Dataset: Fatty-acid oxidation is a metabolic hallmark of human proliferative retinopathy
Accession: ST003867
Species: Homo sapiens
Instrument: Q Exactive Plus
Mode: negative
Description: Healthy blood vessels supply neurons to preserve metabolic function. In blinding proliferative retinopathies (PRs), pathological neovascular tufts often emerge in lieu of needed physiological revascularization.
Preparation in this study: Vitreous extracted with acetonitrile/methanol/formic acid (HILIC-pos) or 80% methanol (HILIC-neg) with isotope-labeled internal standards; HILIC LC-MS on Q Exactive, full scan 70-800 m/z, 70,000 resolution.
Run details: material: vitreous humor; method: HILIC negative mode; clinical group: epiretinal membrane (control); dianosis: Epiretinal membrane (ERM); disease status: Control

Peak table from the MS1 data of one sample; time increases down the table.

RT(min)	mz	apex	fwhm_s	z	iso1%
0.65	90.986	1.9e6	5	-	-
0.65	253.021	1.5e6	59	-	-
0.65	130.944	6.8e5	21	-	-
0.65	175.036	4.1e5	4	-	-
0.65	246.995	2.3e5	23	-	-
0.65	207.059	1.6e5	11	-	-
0.66	86.000	3.0e5	17	-	-
0.66	89.024	1.9e6	2	-	-
0.66	276.943	1.4e5	11	-	-
0.67	267.036	9.5e5	59	-	-
0.67	175.036	3.6e5	6	-	-
0.67	397.136	1.9e5	37	-	-
0.67	141.001	1.9e5	6	-	-
0.68	225.080	2.8e5	43	-	-
0.71	127.001	8.7e5	7	-	-
0.71	254.961	2.8e5	69	-	-
0.71	100.934	1.5e6	3	-	-
0.72	292.892	1.5e5	2	-	-
0.73	99.006	4.2e5	36	-	-
0.73	188.978	2.1e5	35	-	-
0.74	169.963	2.7e5	42	-	-
0.74	345.014	3.5e5	40	-	-
0.75	212.058	2.1e5	3	-	-
0.76	89.024	1.8e6	4	1	5
0.76	207.060	1.4e5	9	-	-
0.76	175.036	3.6e5	7	-	-
0.77	212.062	4.1e5	16	-	-
0.77	257.070	3.0e5	46	-	-
0.77	208.069	8.1e5	67	-	-
0.78	90.986	1.9e6	2	-	-
0.78	109.996	4.6e5	9	-	-
0.78	155.947	4.1e5	60	-	-
0.78	260.956	2.6e5	40	-	-
0.79	90.986	1.7e6	1	-	-
0.80	119.017	1.3e6	18	1	3
0.80	141.001	1.9e5	4	-	-
0.80	254.020	1.5e5	9	-	-
0.80	365.110	3.8e5	40	-	-
0.80	212.092	2.4e5	23	-	-
0.81	175.036	3.7e5	7	-	-
0.81	116.072	2.3e5	33	-	-
0.82	89.024	1.8e6	3	-	-
0.82	212.058	2.3e5	7	-	-
0.83	247.062	2.7e5	42	-	-
0.84	141.001	1.9e5	1	-	-
0.84	100.934	1.7e6	2	-	-
0.85	141.020	1.5e5	2	-	-
0.86	90.986	1.8e6	7	-	-
0.86	212.095	1.5e5	4	-	-
0.87	212.086	8.6e5	2	-	-
0.87	100.934	1.6e6	1	-	-
0.87	187.973	1.3e6	59	-	-
0.87	174.962	1.8e5	10	-	-
0.88	141.001	2.1e5	6	-	-
0.88	330.998	2.7e5	38	-	-
0.89	127.001	9.1e5	9	-	-
0.89	175.037	3.7e5	4	-	-
0.89	207.062	1.4e5	5	-	-
0.89	100.934	1.4e6	2	-	-
0.90	84.009	1.5e5	4	-	-
0.93	165.041	5.5e5	6	-	-
0.93	116.072	2.6e5	62	-	-
0.94	212.086	8.9e5	23	1	11
0.94	313.079	3.4e5	6	-	-
0.94	205.160	3.3e5	95	-	-
0.95	100.934	1.6e6	3	-	-
0.95	188.971	8.3e5	59	-	-
0.95	695.316	6.9e5	3	1	39
0.95	201.989	3.8e5	55	-	-
0.95	212.062	3.6e5	9	-	-
0.95	253.075	2.3e5	60	-	-
0.95	148.989	2.1e5	3	-	-
0.95	141.001	2.0e5	9	-	-
0.96	246.940	6.9e5	41	-	-
0.96	130.944	6.5e5	2	-	-
0.96	175.037	3.1e5	3	-	-
0.96	90.986	1.8e6	7	-	-
0.96	89.024	1.8e6	3	-	-
0.96	77.970	1.7e5	9	-	-
0.98	100.934	1.5e6	4	-	-
0.98	148.989	1.7e5	5	-	-
0.98	517.287	1.4e5	2	-	-
0.98	113.022	6.3e5	41	-	-
0.98	157.124	1.3e6	6	1	11
0.98	242.176	1.2e6	3	1	17
0.98	209.074	2.3e5	45	-	-
0.99	367.213	1.6e5	3	-	-
1.00	239.060	6.8e5	6	-	-
1.00	223.028	3.5e5	6	-	-
1.01	127.001	7.9e5	1	-	-
1.01	157.033	2.5e5	43	-	-
1.01	186.114	1.6e5	3	-	-
1.01	285.101	1.8e6	71	-	-
1.01	299.117	6.4e5	67	-	-
1.01	213.075	5.1e5	3	-	-
1.01	253.108	2.1e5	7	-	-
1.01	357.192	2.0e5	2	-	-
1.01	221.085	1.7e5	19	-	-
1.01	327.182	1.6e5	6	-	-
1.01	119.017	1.2e6	11	-	-
1.01	205.054	3.1e5	61	-	-
1.01	414.255	2.7e5	6	-	-
1.01	267.091	2.2e5	41	-	-
1.01	298.166	1.8e5	4	-	-
1.01	391.238	1.6e5	4	-	-
1.01	270.135	1.5e5	6	-	-
1.02	286.047	2.0e5	4	-	-
1.02	262.231	1.6e5	21	-	-
1.03	177.047	5.0e5	62	-	-
1.03	194.053	3.8e5	24	-	-
1.03	511.351	2.9e5	5	-	-
1.03	225.114	1.5e5	8	-	-
1.04	99.006	4.9e5	47	-	-
1.04	97.066	2.6e5	11	-	-
1.04	334.144	2.1e5	6	-	-
1.04	492.286	2.1e5	4	-	-
1.04	299.150	2.0e5	7	-	-
1.04	489.303	1.9e5	5	-	-
1.04	497.334	1.8e5	2	-	-
1.04	99.045	7.2e5	10	-	-
1.05	127.001	8.5e5	3	-	-
1.05	527.345	6.0e5	6	1	33
1.05	87.009	4.3e5	12	-	-
1.05	266.107	2.5e5	6	-	-
1.05	263.107	2.5e5	8	-	-
1.05	315.145	2.2e5	10	-	-
1.05	139.077	1.9e5	8	-	-
1.05	267.124	1.9e5	3	-	-
1.05	387.203	1.8e5	8	-	-
1.05	167.072	1.7e5	8	-	-
1.05	331.177	1.6e5	6	-	-
1.05	191.078	1.6e5	3	-	-
1.05	343.177	1.5e5	3	-	-
1.05	473.219	8.5e5	10	-	-
1.05	142.020	7.8e5	58	-	-
1.05	514.325	7.8e5	7	1	29
1.05	217.003	5.7e5	12	-	-
1.05	487.306	5.4e5	5	1	32
1.05	271.119	4.5e5	7	-	-
1.05	220.065	2.4e5	35	-	-
1.05	111.045	2.0e5	12	-	-
1.05	309.171	1.8e5	7	-	-
1.05	243.124	1.6e5	6	-	-
1.05	494.302	2.9e5	7	-	-
1.05	191.060	2.0e5	2	-	-
1.06	511.313	5.7e5	7	-	-
1.06	192.066	5.4e5	10	-	-
1.06	291.102	2.1e5	8	-	-
1.06	175.054	1.7e5	41	-	-
1.06	143.021	1.7e5	21	-	-
1.06	255.124	1.6e5	6	-	-
1.06	199.098	1.5e5	4	-	-
1.06	226.164	1.8e6	11	-	-
1.06	123.012	1.4e6	5	-	-
1.06	100.934	1.3e6	4	-	-
1.06	113.061	4.6e5	12	-	-
1.06	155.072	4.4e5	12	-	-
1.06	329.161	4.1e5	7	-	-
1.06	211.065	3.7e5	48	-	-
1.06	352.107	3.3e5	10	-	-
1.06	257.103	3.3e5	10	-	-
1.06	174.059	3.0e5	11	-	-
1.06	390.255	2.5e5	10	-	-
1.06	215.093	2.2e5	8	-	-
1.06	252.145	2.1e5	4	-	-
1.06	459.313	2.0e5	11	-	-
1.06	112.986	1.8e5	45	-	-
1.06	313.130	1.8e5	4	-	-
1.06	259.155	1.6e5	5	-	-
1.07	185.082	3.9e5	10	-	-
1.07	301.130	2.3e5	6	-	-
1.07	181.010	1.9e5	2	-	-
1.07	201.026	1.8e5	8	-	-
1.07	333.156	1.6e5	6	-	-
1.07	153.056	1.4e5	2	-	-
1.07	433.297	6.0e5	11	1	27
1.07	293.176	1.8e5	8	-	-
1.07	508.318	1.8e5	4	-	-
1.07	155.916	1.7e5	11	-	-
1.07	537.344	1.6e5	5	-	-
1.07	493.318	1.6e5	3	-	-
1.08	247.170	1.6e6	10	-	-
1.08	266.161	9.5e5	7	-	-
1.08	307.105	5.6e5	7	-	-
1.08	206.140	5.0e5	9	-	-
1.08	222.048	4.6e5	8	-	-
1.08	127.040	2.9e5	12	-	-
1.08	241.108	2.8e5	11	-	-
1.08	474.222	2.5e5	7	-	-
1.08	525.344	2.1e5	8	-	-
1.08	261.138	2.0e5	12	-	-
1.08	373.187	2.0e5	6	-	-
1.08	273.135	1.9e5	11	-	-
1.08	76.276	1.9e5	6	-	-
1.08	485.313	1.8e5	3	-	-
1.08	432.265	1.6e5	4	-	-
1.08	169.087	1.6e5	4	-	-
1.08	113.022	7.4e5	21	-	-
1.08	201.077	4.9e5	10	1	10
1.08	416.270	4.0e5	9	-	-
